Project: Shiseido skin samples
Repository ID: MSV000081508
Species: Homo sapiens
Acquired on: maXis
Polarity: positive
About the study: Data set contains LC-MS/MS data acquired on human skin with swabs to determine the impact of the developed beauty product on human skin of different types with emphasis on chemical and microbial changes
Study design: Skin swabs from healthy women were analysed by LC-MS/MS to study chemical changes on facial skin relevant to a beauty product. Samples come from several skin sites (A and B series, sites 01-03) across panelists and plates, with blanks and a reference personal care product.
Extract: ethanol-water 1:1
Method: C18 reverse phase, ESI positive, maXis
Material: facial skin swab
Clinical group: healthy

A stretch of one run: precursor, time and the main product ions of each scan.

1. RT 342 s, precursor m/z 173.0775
- (125.965 26)
- (149.942 16)
- (153.934 19)
- (155.149 3)
- (173.079 100)

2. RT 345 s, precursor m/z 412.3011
- (205.145 5)
- (263.156 5)
- (271.147 6)
- (277.172 5)
- (302.191 4)
- (310.301 5)
- (325.125 4)
- (354.066 4)
- (354.244 4)
- (364.991 5)
- (371.106 5)
- (386.880 4)
- (392.307 4)
- (395.281 7)
- (397.314 4)
- (403.205 4)
- (410.326 8)
- (412.302 100)

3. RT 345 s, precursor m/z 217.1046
- (127.025 8)
- (145.031 9)
- (189.884 12)
- (193.036 13)
- (198.956 9)
- (217.104 100)

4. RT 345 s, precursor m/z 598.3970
- (103.080 74)
- (103.104 51)
- (104.079 60)
- (117.092 95)
- (131.107 100)
- (133.083 76)
- (145.117 50)
- (147.102 79)
- (177.107 51)
- (209.152 53)
- (229.109 52)
- (247.100 52)
- (272.891 55)
- (277.106 64)
- (328.211 56)
- (329.202 51)
- (377.202 51)
- (409.190 58)

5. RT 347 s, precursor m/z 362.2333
- (98.022 90)
- (133.063 87)
- (163.079 55)
- (226.119 57)
- (226.222 57)
- (256.866 53)
- (268.225 90)
- (269.236 70)
- (293.143 51)
- (308.221 56)
- (318.888 57)
- (319.016 55)
- (337.223 68)
- (342.192 44)
- (343.257 46)
- (344.896 47)
- (353.206 48)
- (355.230 100)

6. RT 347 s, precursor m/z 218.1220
- (145.031 71)
- (161.027 47)
- (169.886 36)
- (177.102 80)
- (186.118 100)
- (190.022 38)
- (190.236 13)
- (207.025 14)

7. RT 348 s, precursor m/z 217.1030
- (131.001 7)
- (167.043 2)
- (183.174 9)
- (211.205 2)
- (217.104 100)

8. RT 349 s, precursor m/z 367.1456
- (223.138 10)
- (224.136 7)
- (225.152 10)
- (241.147 8)
- (243.167 21)
- (244.170 7)
- (261.172 30)
- (263.075 8)
- (267.222 8)
- (269.175 8)
- (271.181 7)
- (272.919 7)
- (287.192 48)
- (303.170 7)
- (305.197 23)
- (349.136 29)
- (358.138 7)
- (367.147 100)

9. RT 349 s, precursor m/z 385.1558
- (225.152 10)
- (241.144 9)
- (243.163 16)
- (259.160 8)
- (261.174 17)
- (266.186 5)
- (279.182 7)
- (287.188 43)
- (305.205 14)
- (323.204 5)
- (336.887 6)
- (349.140 23)
- (364.691 5)
- (367.145 100)
- (368.162 12)
- (369.141 7)
- (383.242 6)
- (385.156 93)

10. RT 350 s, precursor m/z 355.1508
- (131.072 6)
- (142.941 12)
- (157.083 4)
- (169.193 6)
- (185.022 3)
- (223.173 4)
- (233.067 4)
- (241.066 4)
- (243.117 5)
- (254.223 6)
- (280.227 3)
- (288.924 6)
- (305.139 3)
- (308.918 5)
- (332.207 7)
- (336.167 3)
- (353.214 9)
- (355.150 100)

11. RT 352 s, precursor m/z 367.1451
- (191.105 15)
- (225.148 13)
- (241.147 19)
- (243.159 22)
- (253.208 12)
- (259.151 21)
- (261.171 39)
- (262.176 12)
- (267.160 12)
- (269.182 29)
- (279.183 12)
- (287.188 100)
- (305.206 34)
- (306.195 12)
- (323.207 12)
- (349.231 14)
- (365.136 27)
- (367.143 87)

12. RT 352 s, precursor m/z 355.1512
- (122.093 2)
- (138.047 7)
- (142.936 7)
- (160.946 7)
- (175.135 10)
- (221.135 6)
- (266.140 3)
- (308.150 5)
- (308.913 6)
- (311.103 6)
- (314.298 4)
- (331.193 5)
- (331.303 9)
- (335.165 8)
- (336.903 4)
- (341.144 5)
- (353.207 6)
- (355.153 100)

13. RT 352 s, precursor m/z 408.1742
- (97.048 31)
- (184.057 24)
- (227.195 20)
- (245.173 21)
- (255.119 20)
- (262.182 21)
- (270.189 23)
- (271.243 23)
- (287.183 50)
- (303.163 31)
- (305.198 43)
- (311.250 22)
- (326.826 26)
- (349.235 21)
- (367.147 65)
- (378.159 29)
- (385.155 100)
- (397.867 20)

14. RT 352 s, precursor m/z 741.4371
- (177.113 6)
- (233.049 5)
- (283.180 4)
- (351.146 5)
- (388.657 4)
- (392.762 5)
- (395.809 5)
- (399.995 5)
- (463.271 4)
- (505.931 5)
- (531.743 5)
- (535.325 5)
- (631.687 4)
- (737.483 4)
- (738.464 15)
- (739.362 6)
- (739.464 10)
- (741.438 100)

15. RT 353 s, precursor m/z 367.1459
- (211.037 6)
- (241.145 7)
- (261.173 29)
- (263.075 7)
- (269.183 6)
- (279.184 8)
- (280.923 5)
- (287.186 13)
- (305.197 9)
- (305.216 10)
- (306.208 7)
- (321.129 7)
- (321.864 5)
- (344.810 6)
- (349.133 12)
- (365.182 6)
- (365.254 8)
- (367.148 100)

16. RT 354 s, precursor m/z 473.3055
- (89.066 24)
- (109.097 26)
- (117.090 24)
- (220.038 20)
- (226.875 19)
- (232.927 22)
- (233.072 19)
- (278.139 23)
- (331.393 27)
- (364.211 29)
- (377.157 19)
- (407.169 19)
- (456.980 20)
- (461.540 22)
- (463.059 23)
- (463.201 20)
- (471.287 22)
- (473.306 100)

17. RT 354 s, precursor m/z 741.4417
- (90.063 9)
- (97.102 11)
- (123.041 9)
- (340.899 9)
- (351.167 11)
- (351.275 9)
- (354.722 9)
- (360.895 10)
- (377.154 8)
- (405.739 10)
- (433.878 13)
- (492.728 12)
- (523.221 13)
- (688.980 9)
- (698.972 8)
- (738.462 21)
- (739.455 12)
- (741.438 100)

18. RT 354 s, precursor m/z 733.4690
- (89.061 8)
- (113.055 6)
- (177.115 10)
- (227.192 9)
- (289.095 7)
- (311.254 7)
- (381.262 6)
- (404.238 7)
- (422.335 6)
- (467.034 11)
- (499.675 7)
- (501.534 6)
- (520.264 7)
- (646.837 10)
- (671.714 7)
- (726.430 7)
- (731.441 6)
- (733.472 100)

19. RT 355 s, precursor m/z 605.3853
- (113.063 3)
- (117.090 3)
- (151.107 3)
- (169.118 3)
- (209.134 5)
- (221.271 3)
- (256.895 5)
- (287.198 4)
- (293.229 3)
- (341.120 3)
- (453.330 3)
- (488.279 4)
- (502.825 3)
- (511.295 5)
- (537.811 4)
- (602.409 4)
- (603.433 4)
- (605.385 100)

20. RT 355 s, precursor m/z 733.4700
- (173.129 8)
- (223.153 4)
- (283.233 5)
- (353.015 5)
- (439.193 7)
- (481.756 6)
- (500.011 5)
- (542.200 5)
- (593.742 5)
- (610.734 7)
- (680.990 5)
- (686.981 5)
- (697.975 4)
- (719.443 5)
- (719.903 7)
- (722.344 5)
- (731.467 5)
- (733.475 100)

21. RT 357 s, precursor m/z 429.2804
- (152.956 7)
- (178.999 5)
- (239.134 5)
- (267.098 5)
- (285.238 5)
- (339.903 7)
- (375.219 5)
- (391.978 6)
- (393.802 8)
- (408.225 6)
- (409.187 4)
- (411.262 10)
- (414.284 5)
- (414.323 5)
- (423.176 7)
- (427.214 4)
- (427.331 13)
- (429.281 100)

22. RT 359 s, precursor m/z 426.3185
- (109.107 2)
- (165.019 2)
- (165.167 2)
- (182.088 3)
- (183.097 2)
- (184.096 2)
- (322.308 100)
- (323.313 22)
- (358.375 2)
- (426.319 79)

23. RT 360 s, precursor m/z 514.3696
- (117.092 2)
- (193.121 2)
- (198.084 3)
- (217.106 4)
- (232.935 2)
- (244.177 2)
- (259.159 3)
- (267.012 2)
- (309.284 2)
- (393.156 2)
- (411.198 2)
- (453.167 3)
- (468.249 2)
- (480.732 2)
- (482.498 2)
- (493.172 3)
- (512.334 2)
- (514.372 100)

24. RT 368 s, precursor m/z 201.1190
- (113.989 52)
- (141.936 68)
- (146.964 56)
- (150.004 21)
- (150.992 10)
- (156.194 39)
- (157.082 9)
- (159.943 57)
- (159.967 43)
- (168.015 100)
- (168.040 23)
- (173.028 19)
- (184.173 59)
- (186.033 44)
- (190.214 9)
- (201.122 21)

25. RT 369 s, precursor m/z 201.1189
- (155.124 55)
- (161.093 54)
- (168.017 70)
- (179.014 46)
- (188.821 62)
- (188.978 100)
- (195.969 64)

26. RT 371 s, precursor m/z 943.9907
- (133.083 5)
- (214.948 5)
- (271.169 5)
- (320.922 5)
- (351.132 5)
- (363.305 6)
- (373.070 7)
- (377.127 5)
- (435.307 6)
- (439.361 5)
- (499.016 7)
- (725.435 5)
- (776.438 5)
- (812.213 9)
- (876.761 5)
- (908.292 5)
- (941.623 7)
- (943.992 100)

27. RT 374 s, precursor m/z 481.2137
- (133.088 10)
- (171.112 4)
- (185.130 4)
- (243.163 15)
- (244.174 5)
- (251.074 8)
- (257.146 5)
- (259.203 4)
- (261.173 4)
- (287.187 6)
- (303.229 9)
- (331.223 9)
- (349.212 5)
- (375.242 11)
- (401.257 17)
- (419.272 16)
- (473.289 4)
- (481.215 100)

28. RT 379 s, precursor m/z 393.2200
- (167.063 6)
- (189.076 12)
- (219.051 8)
- (231.055 10)
- (233.065 10)
- (233.103 7)
- (241.198 7)
- (242.113 10)
- (255.112 10)
- (257.116 6)
- (263.080 15)
- (304.230 6)
- (307.103 7)
- (351.139 8)
- (371.220 8)
- (377.150 6)
- (385.392 8)
- (393.220 100)

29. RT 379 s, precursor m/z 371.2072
- (119.002 4)
- (133.099 4)
- (189.078 5)
- (211.088 9)
- (233.106 11)
- (242.107 23)
- (252.266 5)
- (263.080 13)
- (264.264 7)
- (274.119 4)
- (283.259 17)
- (307.109 5)
- (327.194 5)
- (335.186 8)
- (349.196 8)
- (369.278 5)
- (369.429 5)
- (371.208 100)

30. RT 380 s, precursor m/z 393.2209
- (123.117 5)
- (133.101 5)
- (147.119 7)
- (179.042 5)
- (181.086 6)
- (207.052 9)
- (211.095 9)
- (233.101 8)
- (235.127 6)
- (245.073 4)
- (264.118 10)
- (281.087 6)
- (293.143 5)
- (303.233 6)
- (307.101 5)
- (333.131 8)
- (377.152 8)
- (393.220 100)

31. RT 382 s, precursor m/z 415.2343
- (133.083 4)
- (175.148 4)
- (189.042 5)
- (207.053 4)
- (219.053 6)
- (233.101 8)
- (242.110 3)
- (251.079 4)
- (255.117 4)
- (277.129 9)
- (286.132 7)
- (303.228 9)
- (307.104 6)
- (368.168 4)
- (394.267 3)
- (395.161 4)
- (396.162 4)
- (415.234 100)

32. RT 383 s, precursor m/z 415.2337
- (173.133 3)
- (175.147 2)
- (189.045 3)
- (189.078 4)
- (211.045 2)
- (211.094 3)
- (220.096 3)
- (263.079 4)
- (277.102 3)
- (277.132 7)
- (289.096 2)
- (303.226 4)
- (307.111 3)
- (309.274 3)
- (333.119 5)
- (393.223 5)
- (413.258 3)
- (415.235 100)

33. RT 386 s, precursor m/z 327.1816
- (119.085 9)
- (147.116 15)
- (153.022 16)
- (167.142 10)
- (189.075 9)
- (197.143 10)
- (198.086 34)
- (217.045 8)
- (219.072 11)
- (221.096 10)
- (263.077 43)
- (263.906 12)
- (277.092 12)
- (289.100 12)
- (303.227 13)
- (305.166 9)
- (324.189 10)
- (327.182 100)

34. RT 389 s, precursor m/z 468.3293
- (133.083 7)
- (139.121 9)
- (190.058 5)
- (233.083 6)
- (243.087 7)
- (250.848 5)
- (255.233 5)
- (281.256 5)
- (356.246 5)
- (389.324 5)
- (405.217 5)
- (437.309 5)
- (441.351 7)
- (457.793 5)
- (465.344 7)
- (466.285 6)
- (466.805 10)
- (468.327 100)

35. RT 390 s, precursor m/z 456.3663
- (194.139 8)
- (306.278 100)
- (307.281 17)
- (456.367 46)

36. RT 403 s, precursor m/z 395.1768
- (253.182 30)
- (271.193 44)
- (285.199 25)
- (289.202 46)
- (290.217 20)
- (291.160 21)
- (297.071 25)
- (297.209 22)
- (307.211 21)
- (315.226 74)
- (316.222 39)
- (317.256 24)
- (333.237 32)
- (354.375 23)
- (377.305 17)
- (378.178 17)
- (393.245 18)
- (395.176 100)

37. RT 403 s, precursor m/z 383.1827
- (201.164 10)
- (207.049 9)
- (231.068 10)
- (233.103 13)
- (242.109 12)
- (245.070 11)
- (252.066 14)
- (286.129 11)
- (290.097 8)
- (291.165 3)
- (308.929 3)
- (316.224 10)
- (344.052 9)
- (360.218 15)
- (364.310 10)
- (373.222 11)
- (375.906 3)
- (383.179 100)

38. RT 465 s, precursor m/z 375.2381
- (123.041 3)
- (139.050 3)
- (167.063 3)
- (189.072 3)
- (207.049 3)
- (211.093 5)
- (212.094 3)
- (233.103 18)
- (242.112 7)
- (263.083 4)
- (289.098 2)
- (307.108 5)
- (311.293 12)
- (312.298 4)
- (351.131 4)
- (373.227 3)
- (373.386 7)
- (375.239 100)

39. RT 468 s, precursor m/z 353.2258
- (141.112 5)
- (154.052 6)
- (167.066 19)
- (169.070 7)
- (181.037 8)
- (189.045 5)
- (189.076 20)
- (198.083 6)
- (207.044 5)
- (220.095 29)
- (251.074 5)
- (263.059 5)
- (307.108 10)
- (311.290 11)
- (312.295 15)
- (331.302 6)
- (351.135 11)
- (353.227 100)

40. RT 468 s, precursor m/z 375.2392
- (139.052 7)
- (145.049 10)
- (167.066 20)
- (170.070 11)
- (220.097 13)
- (227.197 7)
- (233.100 7)
- (285.185 9)
- (288.688 7)
- (300.201 7)
- (309.191 6)
- (311.290 10)
- (313.297 6)
- (351.134 11)
- (372.389 8)
- (373.211 9)
- (373.382 26)
- (375.238 100)

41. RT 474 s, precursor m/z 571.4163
- (311.295 2)
- (312.296 1)
- (313.302 1)
- (329.136 1)
- (539.344 1)
- (539.833 1)
- (551.449 1)
- (568.374 1)
- (568.477 1)
- (569.401 38)
- (569.469 2)
- (571.418 100)

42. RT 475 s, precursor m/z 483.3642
- (95.087 2)
- (163.106 2)
- (171.135 1)
- (263.242 1)
- (275.235 1)
- (280.298 2)
- (300.883 2)
- (311.290 3)
- (312.317 1)
- (325.306 1)
- (338.088 1)
- (349.192 2)
- (400.278 1)
- (403.867 1)
- (420.811 1)
- (467.298 1)
- (481.347 33)
- (483.364 100)

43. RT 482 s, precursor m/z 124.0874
- (123.090 11)
- (124.043 7)
- (124.087 100)
- (124.138 2)

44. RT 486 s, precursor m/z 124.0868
- (123.056 9)
- (123.093 18)
- (124.086 100)

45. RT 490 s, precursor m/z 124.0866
- (75.013 1)
- (124.087 100)

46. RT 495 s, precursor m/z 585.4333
- (85.105 2)
- (95.086 3)
- (111.151 2)
- (199.150 2)
- (283.169 2)
- (287.156 2)
- (321.285 1)
- (383.825 1)
- (385.011 2)
- (433.244 1)
- (435.207 1)
- (444.889 2)
- (569.250 2)
- (576.290 1)
- (582.425 5)
- (582.879 3)
- (583.423 13)
- (585.432 100)

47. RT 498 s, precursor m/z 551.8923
- (89.059 81)
- (115.971 55)
- (133.080 48)
- (158.087 63)
- (166.088 58)
- (177.112 100)
- (256.974 55)
- (266.936 45)
- (309.283 47)
- (333.249 57)
- (334.269 47)
- (443.970 54)
- (527.997 84)
- (534.596 70)
- (536.990 84)
- (538.500 53)
- (549.849 73)
- (550.293 51)

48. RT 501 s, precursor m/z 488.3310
- (89.060 29)
- (101.064 16)
- (229.047 9)
- (253.250 7)
- (305.131 10)
- (309.291 15)
- (309.896 10)
- (311.291 12)
- (318.241 9)
- (400.795 9)
- (429.272 9)
- (478.846 9)
- (481.258 12)
- (482.266 7)
- (485.723 10)
- (486.206 7)
- (486.811 24)
- (488.328 100)

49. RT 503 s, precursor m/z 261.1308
- (174.879 7)
- (184.100 5)
- (192.978 3)
- (202.132 10)
- (261.131 100)

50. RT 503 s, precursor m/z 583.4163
- (117.112 3)
- (162.903 2)
- (171.058 3)
- (213.055 3)
- (239.149 3)
- (264.251 2)
- (265.268 2)
- (291.019 3)
- (306.163 2)
- (318.882 2)
- (325.307 3)
- (442.356 2)
- (471.454 3)
- (513.861 3)
- (581.397 7)
- (581.490 4)
- (581.857 3)
- (583.417 100)

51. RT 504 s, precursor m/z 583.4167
- (171.114 3)
- (174.027 3)
- (194.162 3)
- (226.217 3)
- (282.283 4)
- (284.806 3)
- (292.301 4)
- (309.276 2)
- (327.298 3)
- (345.220 3)
- (366.084 3)
- (423.885 2)
- (515.757 2)
- (540.905 3)
- (547.476 3)
- (581.396 5)
- (581.871 5)
- (583.416 100)

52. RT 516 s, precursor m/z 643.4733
- (95.110 4)
- (151.099 5)
- (157.088 4)
- (207.889 5)
- (295.232 6)
- (311.296 11)
- (312.286 6)
- (340.301 5)
- (460.290 4)
- (471.414 5)
- (575.516 4)
- (587.571 8)
- (640.622 5)
- (640.802 7)
- (641.387 4)
- (641.429 5)
- (641.460 9)
- (643.475 100)

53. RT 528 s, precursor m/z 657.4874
- (95.085 5)
- (159.138 4)
- (181.072 5)
- (255.250 3)
- (283.268 4)
- (304.179 4)
- (309.274 8)
- (311.299 5)
- (371.282 5)
- (497.380 4)
- (569.359 4)
- (603.453 4)
- (604.437 4)
- (624.574 3)
- (637.562 4)
- (654.151 5)
- (655.486 11)
- (657.489 100)

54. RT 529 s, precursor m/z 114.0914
- (86.067 26)
- (114.090 100)

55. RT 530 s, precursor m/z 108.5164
- (99.523 100)

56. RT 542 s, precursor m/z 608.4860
- (101.069 11)
- (140.070 13)
- (221.131 10)
- (226.951 19)
- (263.192 9)
- (283.267 12)
- (298.292 15)
- (315.191 8)
- (330.230 14)
- (347.143 12)
- (353.264 8)
- (364.766 15)
- (386.320 11)
- (564.300 13)
- (577.510 8)
- (580.417 8)
- (589.506 10)
- (608.487 100)

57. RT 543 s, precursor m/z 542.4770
- (211.955 5)
- (226.216 100)
- (227.207 13)
- (228.202 6)
- (254.248 49)
- (255.247 14)
- (292.228 4)
- (332.293 5)
- (351.359 5)
- (360.304 8)
- (363.329 4)
- (388.332 5)
- (483.442 6)
- (492.408 6)
- (494.894 5)
- (539.422 6)
- (539.801 4)
- (542.479 31)

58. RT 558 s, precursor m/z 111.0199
- (110.074 100)
- (110.096 36)
- (110.849 9)
- (111.054 14)
- (111.078 12)
- (111.088 17)

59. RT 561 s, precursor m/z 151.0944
- (110.069 100)
- (110.086 63)
- (133.074 99)

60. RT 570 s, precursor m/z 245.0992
- (107.968 7)
- (146.963 3)
- (177.015 17)
- (181.978 10)
- (188.094 18)
- (198.000 24)
- (202.999 9)
- (203.120 3)
- (215.096 8)
- (243.163 14)
- (245.100 100)

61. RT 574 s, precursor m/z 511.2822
- (82.949 17)
- (142.939 100)
- (145.000 6)
- (160.949 12)
- (249.023 17)
- (296.221 9)
- (300.327 12)
- (343.826 10)
- (354.987 10)
- (409.085 6)
- (440.941 6)
- (469.387 21)
- (470.397 21)

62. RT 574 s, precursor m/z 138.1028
- (137.086 17)
- (137.106 84)
- (138.048 24)
- (138.101 100)

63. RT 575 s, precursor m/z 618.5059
- (115.078 8)
- (117.097 14)
- (177.111 11)
- (234.176 9)
- (305.179 9)
- (317.163 10)
- (369.344 8)
- (389.247 11)
- (392.328 8)
- (437.830 11)
- (559.530 9)
- (580.879 8)
- (607.397 9)
- (615.572 48)
- (615.889 8)
- (616.392 12)
- (616.582 48)
- (618.504 100)

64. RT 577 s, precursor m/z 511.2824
- (142.939 100)
- (160.954 15)
- (161.022 9)
- (185.886 8)
- (208.909 12)
- (307.013 9)
- (327.307 9)
- (349.049 15)
- (375.149 9)
- (380.793 8)
- (383.114 9)
- (408.850 9)
- (444.810 8)
- (466.836 8)
- (468.986 8)
- (469.370 16)
- (470.404 10)
- (511.278 31)

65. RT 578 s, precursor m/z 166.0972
- (124.087 100)
- (125.082 23)
- (150.131 14)
- (152.957 18)
- (166.095 72)

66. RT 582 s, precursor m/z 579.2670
- (95.087 5)
- (107.966 5)
- (134.107 6)
- (142.939 17)
- (164.919 100)
- (166.918 11)
- (172.037 5)
- (182.933 5)
- (210.923 14)
- (276.876 5)
- (327.267 5)
- (333.196 5)
- (334.278 8)
- (511.284 4)
- (523.026 5)
- (576.550 4)
- (577.477 3)
- (579.265 4)

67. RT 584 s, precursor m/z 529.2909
- (142.937 100)
- (160.946 8)
- (176.915 13)
- (183.100 7)
- (191.906 8)
- (192.901 10)
- (226.956 24)
- (269.281 10)
- (360.147 7)
- (362.974 13)
- (363.239 10)
- (431.226 8)
- (488.945 7)
- (509.330 7)
- (511.285 56)
- (512.290 10)
- (526.291 9)
- (529.294 16)

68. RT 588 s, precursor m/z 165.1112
- (101.957 55)
- (124.090 100)
- (148.085 81)
- (149.973 53)

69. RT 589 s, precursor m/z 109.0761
- (107.967 17)
- (109.075 100)
- (109.193 5)

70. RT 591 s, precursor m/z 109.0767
- (108.083 34)
- (109.073 100)

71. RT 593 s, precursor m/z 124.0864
- (122.950 1)
- (123.092 10)
- (123.968 1)
- (123.997 1)
- (124.050 1)
- (124.087 100)
- (124.121 1)

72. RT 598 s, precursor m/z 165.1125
- (83.060 40)
- (84.963 61)
- (88.953 27)
- (97.969 27)
- (116.951 34)
- (117.957 51)
- (120.078 22)
- (124.088 51)
- (134.961 71)
- (134.992 33)
- (135.968 26)
- (145.961 20)
- (146.993 26)
- (147.991 28)
- (153.003 23)
- (153.986 28)
- (162.008 100)
- (165.111 92)

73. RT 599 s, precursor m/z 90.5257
- (79.019 16)
- (87.907 7)
- (88.024 100)

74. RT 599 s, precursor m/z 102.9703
- (84.961 100)
- (88.023 48)
- (97.030 41)
- (100.031 9)
- (102.969 14)
